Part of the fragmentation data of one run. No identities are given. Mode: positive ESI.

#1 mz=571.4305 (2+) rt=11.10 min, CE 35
(133.0861, 100), (147.3503, 10), (147.3612, 18), (173.4540, 16), (173.4636, 26), (177.1124, 59), (199.1256, 24), (221.1388, 34), (229.6522, 10), (353.2179, 13), (554.4354, 16), (591.3551, 11), (635.3885, 10), (679.4146, 13)

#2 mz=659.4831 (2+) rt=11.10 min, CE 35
(117.0911, 11), (133.0860, 100), (147.3399, 11), (147.3489, 14), (147.3599, 23), (147.3703, 11), (173.4551, 26), (173.4648, 23), (177.1123, 47), (199.1255, 10), (221.1388, 22), (341.3435, 12), (353.2173, 9), (1080.7949, 10)

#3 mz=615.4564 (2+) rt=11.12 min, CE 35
(117.0911, 12), (133.0861, 100), (134.0894, 10), (173.4585, 82), (177.1125, 60), (199.1253, 14), (221.1388, 31), (265.1650, 14), (283.1751, 11), (309.1920, 12), (341.3424, 14), (385.3681, 10), (598.4614, 10), (767.4655, 10)

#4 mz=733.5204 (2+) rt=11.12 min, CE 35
(133.0860, 100), (173.4608, 64), (177.1124, 53), (199.1254, 9), (221.1389, 26), (265.1651, 16), (283.1761, 8), (313.3108, 20), (357.3369, 10), (916.5695, 14), (960.6005, 11), (1093.6769, 9), (1185.8508, 12), (1229.8655, 11)

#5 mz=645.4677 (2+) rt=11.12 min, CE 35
(117.0911, 15), (133.0861, 100), (147.3493, 10), (147.3592, 16), (173.4617, 34), (177.1124, 43), (221.1387, 24), (313.3108, 18), (357.3384, 14), (397.2469, 9), (460.2852, 11), (637.4547, 15), (828.5217, 11), (1008.7426, 10)

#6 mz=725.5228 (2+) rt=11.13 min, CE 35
(133.0860, 91), (173.4529, 21), (173.4623, 100), (177.1124, 51), (198.9612, 10), (221.1385, 42), (252.3548, 9), (318.2878, 9), (337.5356, 11), (343.5634, 9), (397.2466, 9), (585.0093, 11), (725.5289, 12), (1080.3363, 10)

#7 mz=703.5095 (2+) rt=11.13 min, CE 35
(133.0860, 100), (149.7203, 7), (165.7066, 7), (173.4547, 34), (173.4643, 38), (175.0965, 10), (177.1124, 45), (206.1977, 6), (221.1385, 24), (309.1907, 10), (342.3456, 9), (385.3695, 12), (386.1749, 7), (521.3120, 7)

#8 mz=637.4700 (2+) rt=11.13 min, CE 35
(117.0911, 16), (133.0860, 100), (134.0895, 13), (147.3525, 12), (147.3625, 14), (155.0992, 10), (173.4588, 36), (177.1124, 44), (178.1159, 10), (221.1388, 25), (342.3462, 12), (629.4561, 15), (1037.7747, 14), (1081.8022, 10)

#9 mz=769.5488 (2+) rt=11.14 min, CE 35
(133.0860, 100), (173.4538, 30), (173.4633, 72), (177.1124, 57), (221.1387, 32), (309.1916, 17), (341.3423, 21), (761.0361, 18), (761.5346, 11), (769.5496, 27), (960.5928, 11), (1212.8811, 16), (1256.9015, 12), (1300.9310, 17)

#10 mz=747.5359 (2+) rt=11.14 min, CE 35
(131.0703, 11), (133.0860, 100), (173.4611, 81), (177.1124, 51), (199.1256, 12), (221.1385, 19), (251.6649, 9), (341.3421, 11), (353.2175, 11), (385.3691, 12), (397.2441, 11), (739.5206, 10), (1124.8237, 9), (1168.8469, 10)

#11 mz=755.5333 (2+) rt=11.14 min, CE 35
(133.0860, 100), (147.3387, 14), (147.3483, 18), (147.3586, 37), (147.3683, 20), (147.3789, 13), (173.4611, 79), (177.1124, 49), (221.1386, 24), (243.1526, 14), (269.1786, 11), (313.3105, 15), (425.9610, 12), (875.2615, 12)

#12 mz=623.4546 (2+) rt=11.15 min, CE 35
(117.0910, 14), (133.0860, 100), (173.4600, 68), (177.1124, 54), (199.1255, 15), (221.1387, 28), (243.1515, 8), (265.1653, 8), (309.1909, 7), (313.3103, 14), (614.9382, 9), (767.4651, 8), (916.5760, 8), (1008.7418, 13)

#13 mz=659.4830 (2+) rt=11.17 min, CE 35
(117.0909, 11), (133.0860, 100), (173.4539, 30), (173.4634, 65), (177.1122, 37), (199.1252, 9), (221.1388, 18), (255.5209, 10), (341.3429, 15), (370.1188, 9), (573.6976, 9), (602.3263, 11), (787.9065, 10), (1037.7788, 9)

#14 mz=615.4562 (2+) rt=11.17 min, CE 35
(117.0910, 18), (133.0860, 80), (173.4554, 100), (173.4650, 68), (177.1120, 47), (221.1388, 34), (222.4900, 11), (264.7065, 13), (272.0921, 12), (282.8100, 13), (306.7366, 11), (341.3427, 18), (723.4401, 15), (738.8228, 13)

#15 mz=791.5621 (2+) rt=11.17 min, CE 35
(133.0860, 41), (173.4590, 100), (177.1123, 23), (492.4157, 16), (493.4262, 20), (494.4305, 32), (496.4431, 14), (517.4277, 13), (518.4308, 23), (520.4456, 17), (574.4894, 17), (575.5025, 14), (576.5087, 27), (791.5610, 12)

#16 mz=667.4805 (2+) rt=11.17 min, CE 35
(133.0859, 100), (147.3410, 13), (147.3508, 25), (147.3600, 30), (147.3719, 16), (147.3806, 12), (164.9756, 12), (173.4592, 95), (177.1124, 47), (221.1392, 25), (241.0668, 13), (313.3098, 20), (357.3382, 16), (916.5688, 15)

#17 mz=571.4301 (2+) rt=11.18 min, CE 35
(117.0910, 11), (133.0860, 94), (155.0995, 13), (173.4593, 100), (177.1125, 56), (221.1389, 37), (265.1651, 14), (283.1768, 10), (591.3583, 13), (635.3849, 15), (652.4108, 11), (784.4980, 10), (839.8231, 10), (948.7213, 11)

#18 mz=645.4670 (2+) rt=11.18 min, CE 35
(117.0911, 11), (131.0705, 8), (133.0860, 100), (147.3484, 11), (147.3586, 20), (173.4586, 44), (177.1124, 36), (221.1386, 33), (243.1511, 9), (357.3374, 9), (828.5156, 9), (872.5452, 8), (943.5574, 9), (1008.7399, 11)

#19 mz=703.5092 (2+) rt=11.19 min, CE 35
(133.0860, 100), (173.4555, 55), (173.4651, 28), (177.1125, 47), (199.1257, 13), (221.1388, 32), (309.1919, 14), (341.3427, 19), (353.2197, 14), (385.3691, 13), (686.5152, 17), (828.5167, 11), (916.5691, 13), (960.5952, 10)

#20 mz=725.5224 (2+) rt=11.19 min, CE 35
(133.0860, 100), (173.4554, 72), (173.4649, 45), (175.0969, 14), (177.1125, 57), (199.1259, 13), (221.1388, 20), (265.1650, 14), (341.3424, 15), (707.7148, 14), (725.5212, 12), (766.6677, 11), (1080.8068, 15), (1257.9010, 14)

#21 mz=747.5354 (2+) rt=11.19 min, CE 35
(133.0861, 100), (147.3513, 16), (147.3601, 17), (147.3701, 9), (173.4555, 38), (173.4647, 16), (177.1126, 50), (221.1386, 24), (243.1520, 12), (341.3428, 13), (385.3657, 10), (397.2445, 12), (739.5233, 18), (747.5439, 13)

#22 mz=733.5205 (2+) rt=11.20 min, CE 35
(133.0863, 100), (173.4598, 80), (177.1127, 47), (199.1253, 11), (221.1391, 29), (243.1521, 9), (251.6661, 7), (265.1646, 7), (313.3118, 14), (353.2187, 10), (357.3382, 7), (725.0113, 11), (916.5683, 8), (1093.6812, 7)

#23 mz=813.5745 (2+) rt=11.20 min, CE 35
(147.3533, 24), (147.3634, 29), (173.4548, 41), (173.4646, 37), (177.1124, 100), (221.1387, 61), (265.1654, 26), (341.3422, 29), (385.3698, 26), (397.2455, 21), (813.5724, 61), (1168.8583, 20), (1257.9044, 23), (1300.9280, 22)

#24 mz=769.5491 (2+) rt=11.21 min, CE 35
(131.0703, 9), (133.0860, 100), (173.4623, 43), (177.1123, 38), (199.1255, 13), (221.1386, 25), (265.1654, 8), (309.1912, 11), (341.3432, 13), (353.2180, 10), (385.3691, 10), (761.5347, 12), (769.5471, 22), (960.5923, 8)

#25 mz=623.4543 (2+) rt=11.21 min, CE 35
(117.0911, 11), (133.0861, 100), (147.3579, 8), (173.4605, 20), (177.1124, 54), (199.1258, 11), (221.1389, 24), (309.1914, 10), (313.3105, 13), (357.3380, 10), (740.4653, 9), (828.5171, 8), (964.7154, 10), (1008.7374, 9)

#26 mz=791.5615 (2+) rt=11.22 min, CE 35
(133.0860, 100), (134.0894, 17), (173.4560, 78), (173.4655, 34), (177.1124, 48), (221.1389, 18), (353.2193, 13), (493.3896, 46), (495.4384, 16), (519.4381, 16), (547.4722, 14), (577.5110, 22), (793.0641, 15), (793.5629, 49)

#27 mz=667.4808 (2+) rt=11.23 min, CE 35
(133.0860, 100), (173.4543, 27), (173.4638, 40), (177.1124, 47), (199.1256, 19), (221.1386, 26), (243.1520, 13), (313.3106, 15), (353.2183, 14), (357.3389, 10), (659.4672, 9), (828.5137, 10), (829.5205, 10), (1008.7380, 10)

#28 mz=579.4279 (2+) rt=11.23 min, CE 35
(133.0860, 100), (147.3542, 22), (147.3642, 13), (173.4609, 46), (177.1123, 51), (199.1253, 12), (221.1388, 25), (243.1518, 9), (265.1649, 11), (397.2446, 12), (723.4407, 8), (740.4629, 9), (828.5176, 9), (964.7100, 8)

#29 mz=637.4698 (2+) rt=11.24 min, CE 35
(117.0910, 14), (133.0860, 100), (147.3530, 15), (147.3634, 11), (147.3739, 8), (173.4613, 38), (177.1124, 39), (221.1386, 27), (243.1518, 14), (341.3429, 15), (385.3694, 11), (637.4717, 10), (784.4875, 9), (992.7406, 9)

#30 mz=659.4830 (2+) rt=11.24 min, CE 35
(117.0910, 15), (133.0860, 89), (173.4526, 13), (173.4618, 100), (175.0965, 12), (177.1123, 52), (199.1254, 12), (221.1387, 27), (243.1515, 12), (265.1649, 12), (341.3424, 20), (385.3685, 11), (651.4694, 11), (855.5224, 12)

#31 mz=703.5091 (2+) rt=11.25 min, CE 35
(133.0860, 100), (173.4579, 73), (173.4668, 10), (177.1123, 38), (199.1257, 12), (221.1385, 22), (243.1517, 12), (309.1911, 10), (341.3429, 9), (353.2186, 11), (385.3698, 10), (703.5095, 9), (872.5477, 9), (873.5515, 9)

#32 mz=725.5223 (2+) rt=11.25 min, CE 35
(133.0860, 100), (147.3440, 9), (147.3535, 20), (147.3642, 14), (161.1171, 10), (173.4597, 49), (177.1123, 48), (207.6387, 12), (221.1384, 20), (341.3434, 11), (385.3708, 9), (397.2433, 9), (725.5229, 14), (1124.8215, 12)

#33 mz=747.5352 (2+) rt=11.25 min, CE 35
(131.0703, 11), (133.0860, 100), (173.4539, 25), (173.4635, 41), (175.0971, 9), (177.1124, 54), (199.1255, 14), (221.1389, 19), (243.1511, 13), (265.1643, 12), (341.3426, 16), (385.3690, 9), (747.5396, 13), (916.5668, 10)

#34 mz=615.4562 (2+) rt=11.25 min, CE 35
(133.0860, 100), (173.4542, 27), (173.4637, 53), (177.1124, 49), (199.1255, 19), (221.1388, 14), (243.1517, 10), (265.1652, 12), (450.3046, 9), (723.4407, 10), (779.9890, 9), (784.4998, 10), (890.1799, 9), (1036.7706, 11)

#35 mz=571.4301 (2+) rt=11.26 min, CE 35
(131.0703, 9), (133.0860, 94), (173.4583, 100), (177.1124, 44), (199.1256, 16), (221.1391, 24), (240.6669, 9), (284.7191, 9), (317.3800, 9), (394.2679, 9), (418.2142, 8), (428.2639, 10), (554.4395, 11), (679.4075, 10)

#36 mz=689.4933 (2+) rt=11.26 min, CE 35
(131.0703, 11), (133.0860, 100), (147.3451, 8), (147.3546, 22), (147.3650, 11), (173.4573, 38), (177.1124, 50), (221.1389, 27), (265.1641, 9), (353.2160, 8), (357.3355, 14), (560.3404, 8), (681.4800, 9), (1140.8134, 8)

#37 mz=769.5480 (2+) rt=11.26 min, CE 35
(133.0861, 100), (173.4526, 10), (173.4615, 71), (175.0965, 10), (177.1124, 52), (177.1202, 11), (199.1255, 13), (221.1382, 20), (265.1655, 11), (341.3423, 18), (385.3705, 9), (769.5466, 23), (960.5956, 11), (1257.8959, 9)

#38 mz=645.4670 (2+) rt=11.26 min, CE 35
(117.0912, 15), (133.0860, 100), (173.4566, 64), (173.4657, 18), (174.4050, 10), (177.1125, 45), (199.1257, 17), (221.1387, 27), (265.1652, 11), (313.3105, 19), (353.2189, 10), (397.2450, 10), (460.2842, 11), (828.5181, 10)

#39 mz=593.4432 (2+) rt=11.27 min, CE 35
(133.0860, 100), (173.4561, 53), (173.4657, 19), (177.1123, 54), (199.1256, 23), (221.1386, 30), (385.3694, 15), (450.2776, 12), (635.3851, 13), (696.4395, 14), (740.4649, 15), (767.4614, 12), (904.6910, 13), (992.7481, 15)

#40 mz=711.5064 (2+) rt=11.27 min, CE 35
(133.0860, 100), (147.3529, 15), (147.3641, 8), (173.4556, 22), (173.4651, 13), (177.1123, 43), (199.1257, 14), (221.1386, 23), (265.1646, 9), (309.1910, 8), (313.3109, 23), (357.3383, 11), (702.9919, 8), (711.5062, 13)

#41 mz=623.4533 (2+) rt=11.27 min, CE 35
(117.0910, 11), (133.0860, 100), (173.4616, 99), (177.1122, 44), (221.1384, 31), (313.3111, 16), (535.7926, 9), (614.9409, 10), (631.8622, 11), (644.3693, 11), (726.1787, 10), (827.8798, 9), (872.5450, 13), (912.3541, 11)

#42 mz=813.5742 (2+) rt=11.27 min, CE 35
(173.4559, 100), (173.4655, 48), (177.1124, 71), (221.1386, 37), (336.4760, 12), (341.3416, 14), (385.3668, 14), (641.8619, 11), (805.5592, 14), (806.8350, 12), (813.5730, 25), (971.6470, 14), (1477.0210, 17), (1478.0404, 12)

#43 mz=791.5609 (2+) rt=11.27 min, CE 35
(133.0860, 100), (173.4544, 52), (173.4639, 76), (177.1122, 36), (193.1397, 13), (212.5903, 12), (221.1393, 25), (341.3437, 18), (366.3227, 13), (417.7968, 13), (493.8219, 12), (503.1086, 12), (522.4572, 13), (815.1459, 15)

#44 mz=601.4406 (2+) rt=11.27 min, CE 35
(133.0860, 100), (173.4543, 42), (173.4638, 66), (177.1124, 33), (199.1251, 15), (221.1385, 19), (313.3098, 11), (357.3387, 11), (452.6904, 10), (679.4088, 11), (789.5284, 9), (894.5041, 10), (1009.7486, 11), (1022.7375, 10)

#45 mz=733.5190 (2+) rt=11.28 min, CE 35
(133.0860, 100), (147.3568, 36), (147.3670, 22), (147.3770, 14), (173.4570, 67), (173.4660, 14), (177.1124, 42), (221.1387, 12), (313.3106, 13), (408.2370, 14), (519.2985, 12), (685.3102, 12), (859.1812, 14), (1107.3667, 13)

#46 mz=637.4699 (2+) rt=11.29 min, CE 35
(117.0912, 14), (133.0861, 100), (147.3421, 11), (147.3533, 24), (147.3621, 21), (147.3725, 15), (173.4585, 71), (177.1125, 34), (221.1389, 19), (265.1649, 14), (341.3436, 19), (629.4565, 14), (828.5091, 11), (1024.3940, 12)

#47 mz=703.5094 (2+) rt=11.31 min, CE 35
(133.0860, 100), (134.0891, 11), (173.4588, 68), (177.1124, 51), (199.1256, 14), (221.1386, 32), (243.1510, 8), (283.1755, 10), (341.3413, 12), (353.2194, 8), (385.3694, 11), (694.9964, 11), (960.5894, 10), (1080.8093, 10)

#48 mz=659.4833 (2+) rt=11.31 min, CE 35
(117.0910, 11), (133.0860, 100), (173.4530, 17), (173.4625, 66), (177.1124, 59), (221.1386, 23), (309.1906, 9), (341.3424, 12), (342.3467, 8), (353.2184, 9), (696.4383, 11), (828.5176, 12), (916.5685, 12), (1124.8275, 15)

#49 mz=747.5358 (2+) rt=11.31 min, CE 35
(133.0861, 100), (147.3485, 11), (147.3585, 26), (173.4621, 48), (177.1124, 51), (199.1254, 17), (221.1386, 35), (341.3413, 19), (385.3683, 12), (838.4213, 11), (1004.6176, 16), (1048.6500, 11), (1180.7266, 11), (1212.8806, 11)

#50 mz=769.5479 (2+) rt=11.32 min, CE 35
(133.0860, 83), (164.1074, 10), (173.4592, 100), (177.1125, 37), (221.1389, 23), (242.2241, 10), (267.5080, 9), (273.6427, 9), (343.7915, 10), (716.8890, 9), (941.5453, 10), (1427.9493, 10), (1454.7996, 9), (1484.7927, 11)

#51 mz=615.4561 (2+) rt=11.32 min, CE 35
(117.0911, 15), (133.0860, 100), (173.4545, 50), (173.4643, 56), (177.1123, 51), (221.1387, 23), (289.1237, 10), (341.3433, 10), (385.3692, 10), (385.9242, 9), (767.4656, 9), (784.4911, 14), (860.7756, 9), (992.7534, 10)

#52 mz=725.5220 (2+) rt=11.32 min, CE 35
(133.0860, 71), (173.4592, 100), (177.1124, 39), (197.2091, 8), (199.1255, 9), (221.1391, 12), (309.1904, 9), (336.7158, 8), (385.3682, 9), (400.0198, 8), (411.1354, 8), (647.7650, 9), (931.1277, 10), (998.2536, 9)

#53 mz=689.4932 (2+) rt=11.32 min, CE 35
(133.0859, 100), (147.3415, 12), (147.3508, 28), (147.3621, 27), (147.3713, 10), (173.4537, 15), (173.4627, 51), (177.1124, 56), (221.1386, 24), (313.3098, 17), (445.8732, 12), (518.5256, 10), (572.1503, 10), (976.5566, 10)

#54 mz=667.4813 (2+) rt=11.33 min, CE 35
(133.0860, 100), (173.4547, 14), (173.4639, 20), (177.1124, 37), (199.1254, 12), (221.1387, 27), (229.6519, 9), (313.3108, 14), (357.3376, 13), (667.4808, 9), (723.4395, 8), (1008.7424, 8), (1009.7432, 8), (1096.7960, 11)

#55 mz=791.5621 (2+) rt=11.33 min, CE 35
(133.0860, 100), (134.0891, 7), (173.4614, 40), (177.1123, 43), (199.1256, 13), (221.1387, 30), (265.1651, 7), (309.1910, 8), (341.3424, 13), (353.2188, 12), (385.3683, 10), (783.5527, 8), (1048.6483, 8), (1212.8749, 8)

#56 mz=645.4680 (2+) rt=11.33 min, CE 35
(117.0910, 16), (133.0860, 100), (173.4632, 19), (177.1123, 50), (199.1256, 14), (221.1388, 26), (243.1518, 9), (313.3108, 15), (353.2180, 10), (357.3374, 11), (636.9522, 9), (637.4558, 8), (872.5438, 9), (920.6880, 9)

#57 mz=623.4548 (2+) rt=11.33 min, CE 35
(117.0910, 14), (133.0860, 100), (173.4537, 19), (173.4632, 43), (177.1123, 44), (199.1258, 12), (221.1387, 41), (313.3105, 18), (341.7776, 10), (353.2180, 10), (357.3377, 14), (767.4664, 13), (828.5169, 10), (916.5657, 9)

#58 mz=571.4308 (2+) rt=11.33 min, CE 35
(117.0912, 8), (133.0862, 100), (147.3550, 20), (147.3642, 9), (173.4590, 41), (177.1126, 45), (199.1258, 9), (221.1392, 19), (385.3679, 7), (428.2628, 11), (547.3348, 8), (652.4145, 9), (784.4876, 9), (785.4980, 7)

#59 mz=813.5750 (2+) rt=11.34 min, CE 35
(147.3541, 39), (147.3643, 27), (173.4574, 81), (177.1123, 100), (184.0736, 46), (199.1253, 25), (221.1385, 64), (229.6518, 22), (309.1913, 20), (341.3430, 29), (385.3695, 28), (397.2469, 24), (805.5627, 23), (813.5757, 35)

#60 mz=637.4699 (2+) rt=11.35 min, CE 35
(117.0910, 12), (133.0860, 100), (173.4567, 53), (173.4658, 12), (177.1123, 51), (199.1257, 12), (221.1386, 28), (341.3428, 17), (740.4642, 10), (784.4935, 10), (828.5227, 9), (992.7455, 10), (993.7498, 9), (1036.7728, 10)

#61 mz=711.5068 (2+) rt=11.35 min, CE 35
(133.0860, 100), (173.4532, 14), (173.4627, 47), (177.1124, 42), (199.1253, 13), (221.1388, 37), (313.3109, 12), (357.3376, 18), (872.5466, 8), (916.5698, 8), (1004.6233, 9), (1096.7965, 10), (1184.8433, 9), (1185.8424, 9)

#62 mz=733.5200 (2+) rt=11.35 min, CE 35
(131.0704, 11), (133.0860, 100), (147.3535, 13), (147.3636, 15), (173.4591, 44), (177.1124, 58), (199.1257, 13), (221.1386, 33), (243.1516, 14), (309.1915, 14), (313.3110, 14), (357.3382, 10), (725.0104, 13), (960.5967, 11)

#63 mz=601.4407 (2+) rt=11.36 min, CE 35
(117.0913, 11), (133.0861, 100), (147.3540, 22), (147.3641, 11), (147.3733, 11), (173.4605, 55), (177.1124, 40), (199.1259, 12), (221.1390, 18), (265.1654, 13), (283.1750, 12), (723.4402, 13), (767.4628, 10), (964.7146, 10)

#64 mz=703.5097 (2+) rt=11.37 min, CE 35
(133.0860, 100), (173.4606, 87), (177.1123, 45), (199.1257, 12), (221.1389, 26), (353.2178, 12), (482.3688, 8), (560.0434, 10), (703.5138, 11), (770.2405, 9), (916.5760, 10), (1080.8014, 9), (1081.8051, 9), (1092.6754, 11)

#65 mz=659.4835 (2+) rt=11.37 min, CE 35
(117.0910, 20), (133.0860, 100), (173.4592, 87), (177.1123, 55), (199.1259, 9), (221.1387, 28), (265.1648, 11), (309.1915, 9), (341.3418, 15), (385.3693, 8), (784.4965, 10), (872.5455, 9), (873.5557, 8), (917.5706, 8)

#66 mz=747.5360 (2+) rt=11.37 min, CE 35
(133.0860, 100), (173.4580, 57), (177.1124, 52), (199.1256, 18), (221.1389, 26), (243.1509, 10), (341.3427, 19), (353.2188, 15), (397.2454, 11), (739.0232, 11), (739.5223, 16), (747.5276, 11), (1048.6548, 10), (1212.8834, 10)

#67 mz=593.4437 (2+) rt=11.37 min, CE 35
(117.0910, 12), (133.0861, 100), (147.3529, 23), (147.3627, 12), (173.4537, 10), (173.4628, 36), (177.1125, 52), (199.1252, 13), (221.1386, 30), (341.3418, 10), (385.3694, 10), (696.4371, 11), (948.7230, 10), (992.7344, 10)

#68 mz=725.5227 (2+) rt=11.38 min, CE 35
(133.0860, 100), (147.3476, 14), (147.3576, 23), (173.4605, 52), (177.1123, 64), (199.1257, 13), (221.1385, 39), (265.1646, 20), (385.3710, 16), (717.5073, 14), (725.5219, 28), (960.5974, 13), (1169.8610, 14), (1257.9095, 12)

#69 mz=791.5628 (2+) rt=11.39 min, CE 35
(133.0860, 100), (161.1177, 9), (173.4600, 71), (177.1124, 51), (199.1256, 9), (221.1388, 24), (341.3420, 13), (385.3699, 10), (493.4290, 11), (521.4579, 14), (791.5701, 23), (1169.8551, 8), (1256.9020, 8), (1388.9841, 7)

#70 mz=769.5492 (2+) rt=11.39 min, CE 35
(133.0859, 100), (147.3578, 18), (147.3680, 11), (173.4561, 27), (177.1121, 47), (199.1256, 11), (221.1387, 33), (283.1758, 9), (341.3421, 26), (385.3696, 13), (761.5359, 11), (769.5461, 18), (1301.9349, 11), (1345.9791, 10)

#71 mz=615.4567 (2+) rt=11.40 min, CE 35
(117.0910, 15), (133.0860, 100), (173.4621, 34), (177.1124, 45), (199.1257, 14), (221.1386, 25), (309.1903, 9), (472.2883, 8), (723.4370, 11), (740.4672, 8), (784.4893, 9), (828.5171, 9), (948.7195, 8), (992.7482, 8)

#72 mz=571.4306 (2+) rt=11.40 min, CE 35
(133.0860, 100), (147.3596, 15), (173.4610, 30), (177.1123, 63), (199.1254, 18), (221.1387, 34), (265.1647, 11), (353.2179, 12), (371.2287, 14), (428.2628, 12), (554.4352, 11), (635.3876, 15), (679.4118, 11), (740.4683, 10)

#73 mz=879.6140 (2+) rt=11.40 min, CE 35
(173.4563, 100), (173.4659, 34), (177.1124, 54), (197.0811, 21), (199.1260, 16), (221.1387, 26), (221.6402, 14), (283.1761, 12), (341.3418, 20), (535.4715, 13), (549.4881, 20), (577.5177, 19), (589.4830, 28), (871.6096, 11)

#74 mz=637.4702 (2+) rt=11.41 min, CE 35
(117.0911, 12), (133.0859, 100), (134.0892, 8), (147.3518, 12), (147.3624, 16), (173.4584, 44), (177.1122, 53), (199.1252, 12), (221.1385, 21), (341.3430, 8), (828.5161, 11), (872.5432, 9), (992.7476, 9), (1080.8003, 13)

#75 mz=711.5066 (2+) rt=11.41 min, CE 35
(133.0861, 100), (173.4555, 65), (173.4647, 45), (177.1124, 40), (199.1258, 12), (221.1386, 25), (309.1910, 14), (313.3105, 13), (353.2188, 15), (357.3382, 12), (711.5098, 20), (1052.7684, 12), (1097.7986, 16), (1184.8450, 17)

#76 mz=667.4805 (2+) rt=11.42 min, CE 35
(133.0859, 100), (173.4595, 98), (177.1124, 38), (199.1250, 10), (221.1387, 24), (265.1657, 11), (309.1914, 9), (313.3100, 14), (357.3366, 12), (452.9509, 10), (872.5430, 13), (960.5958, 12), (1103.2855, 9), (1334.4248, 12)

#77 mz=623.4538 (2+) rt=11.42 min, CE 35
(133.0860, 100), (147.3464, 13), (147.3568, 32), (147.3658, 13), (147.3760, 12), (173.4606, 68), (177.1124, 40), (221.1390, 21), (243.1517, 13), (313.3112, 13), (357.3369, 15), (494.3035, 11), (635.3878, 13), (1008.7386, 13)

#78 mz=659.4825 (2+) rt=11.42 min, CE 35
(133.0860, 100), (173.4574, 86), (173.4666, 14), (177.1123, 51), (199.1256, 15), (221.1389, 24), (265.1653, 14), (309.1914, 14), (385.3704, 9), (554.0261, 9), (651.4720, 14), (784.4949, 16), (916.5683, 11), (1036.7776, 12)

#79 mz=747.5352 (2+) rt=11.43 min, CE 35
(133.0861, 89), (173.4540, 52), (173.4635, 100), (177.1125, 52), (211.9338, 13), (221.1386, 18), (271.2141, 12), (278.5936, 12), (288.6861, 14), (330.1443, 14), (338.2919, 12), (370.8735, 13), (412.1689, 12), (932.5394, 15)

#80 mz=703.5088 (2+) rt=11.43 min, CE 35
(131.0703, 8), (133.0860, 75), (173.4591, 100), (177.1126, 32), (199.1254, 9), (199.8808, 7), (221.1388, 8), (276.8958, 7), (341.3426, 9), (347.8186, 9), (374.5655, 7), (695.4955, 10), (784.4905, 8), (1080.7745, 8)

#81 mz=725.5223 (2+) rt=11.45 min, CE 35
(133.0860, 100), (173.4543, 25), (173.4637, 40), (177.1123, 55), (221.1385, 23), (243.1520, 11), (341.3421, 13), (385.3699, 10), (717.5100, 13), (725.5231, 9), (828.5187, 9), (960.6017, 10), (1081.8107, 9), (1212.8743, 9)

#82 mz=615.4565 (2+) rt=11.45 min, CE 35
(117.0912, 10), (133.0860, 100), (134.0894, 10), (147.3366, 10), (147.3569, 18), (147.3762, 9), (173.4567, 36), (177.1124, 61), (221.1389, 17), (243.1516, 12), (309.1919, 11), (598.4672, 10), (784.4935, 11), (1036.7817, 9)

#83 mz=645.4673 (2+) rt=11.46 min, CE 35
(133.0860, 100), (147.3394, 8), (147.3498, 9), (147.3588, 18), (147.3685, 9), (173.4566, 33), (173.4655, 9), (177.1123, 50), (199.1266, 11), (221.1386, 24), (243.1518, 8), (313.3106, 10), (353.2166, 9), (1009.7419, 12)

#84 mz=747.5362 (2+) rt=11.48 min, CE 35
(131.0703, 10), (133.0861, 100), (173.4566, 69), (173.4657, 17), (177.1124, 45), (199.1255, 9), (221.1388, 27), (229.6520, 12), (251.6657, 11), (283.1753, 9), (309.1906, 12), (341.3424, 15), (730.5364, 10), (1484.0865, 9)

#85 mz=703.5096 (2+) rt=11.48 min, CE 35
(131.0704, 7), (133.0861, 100), (173.4593, 100), (175.0968, 13), (177.1124, 45), (181.9813, 8), (221.1387, 23), (221.6398, 8), (309.1919, 8), (341.3427, 16), (353.2182, 10), (509.4553, 7), (916.5668, 11), (949.7257, 8)

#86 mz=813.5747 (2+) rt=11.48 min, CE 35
(173.4578, 100), (175.0966, 12), (177.1123, 45), (199.1257, 9), (221.1389, 23), (341.3419, 15), (375.3453, 10), (745.6337, 19), (805.5668, 14), (813.5720, 20), (990.2042, 12), (1004.6308, 10), (1013.9153, 9), (1301.9296, 10)

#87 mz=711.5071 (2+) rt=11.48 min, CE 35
(131.0704, 9), (133.0860, 100), (147.3575, 12), (173.4580, 29), (177.1124, 49), (199.1255, 17), (221.1387, 35), (313.3109, 19), (357.3380, 10), (711.5074, 10), (916.5723, 11), (1053.7704, 9), (1185.8456, 9), (1229.8716, 9)

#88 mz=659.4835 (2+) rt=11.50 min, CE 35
(117.0911, 11), (133.0861, 100), (173.4539, 11), (173.4633, 26), (177.1124, 48), (199.1256, 13), (221.1388, 26), (243.1517, 10), (283.1759, 8), (341.3430, 12), (385.3680, 9), (642.4886, 9), (650.9707, 11), (696.4387, 8)

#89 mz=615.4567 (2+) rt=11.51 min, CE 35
(117.0912, 10), (133.0860, 100), (173.4553, 28), (173.4647, 21), (177.1124, 51), (199.1255, 13), (221.1388, 27), (309.1916, 10), (341.3432, 9), (385.3693, 12), (480.8026, 9), (740.4635, 9), (828.5181, 9), (992.7483, 12)

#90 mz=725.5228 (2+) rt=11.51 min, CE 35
(131.0702, 10), (133.0861, 100), (173.4606, 47), (177.1124, 42), (199.1255, 13), (221.1387, 28), (341.3423, 13), (385.3691, 12), (717.5152, 10), (725.5185, 9), (916.5713, 10), (960.5959, 10), (1004.6177, 12), (1124.8267, 9)

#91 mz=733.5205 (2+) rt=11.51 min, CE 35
(133.0861, 100), (173.4610, 43), (175.0971, 9), (177.1124, 55), (221.1388, 31), (283.1758, 9), (313.3109, 18), (357.3373, 11), (725.5079, 12), (960.5959, 9), (1048.6525, 9), (1141.8230, 8), (1184.8481, 9), (1229.8760, 10)

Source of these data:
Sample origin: Homo sapiens
Acquired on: Obitrap ID-X Tribrid
Clinical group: deceased body donor
Decomposition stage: Fresh
Time: 2-10 days (fresh, pre-placement)
Method: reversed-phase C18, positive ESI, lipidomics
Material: tibial bone
Project: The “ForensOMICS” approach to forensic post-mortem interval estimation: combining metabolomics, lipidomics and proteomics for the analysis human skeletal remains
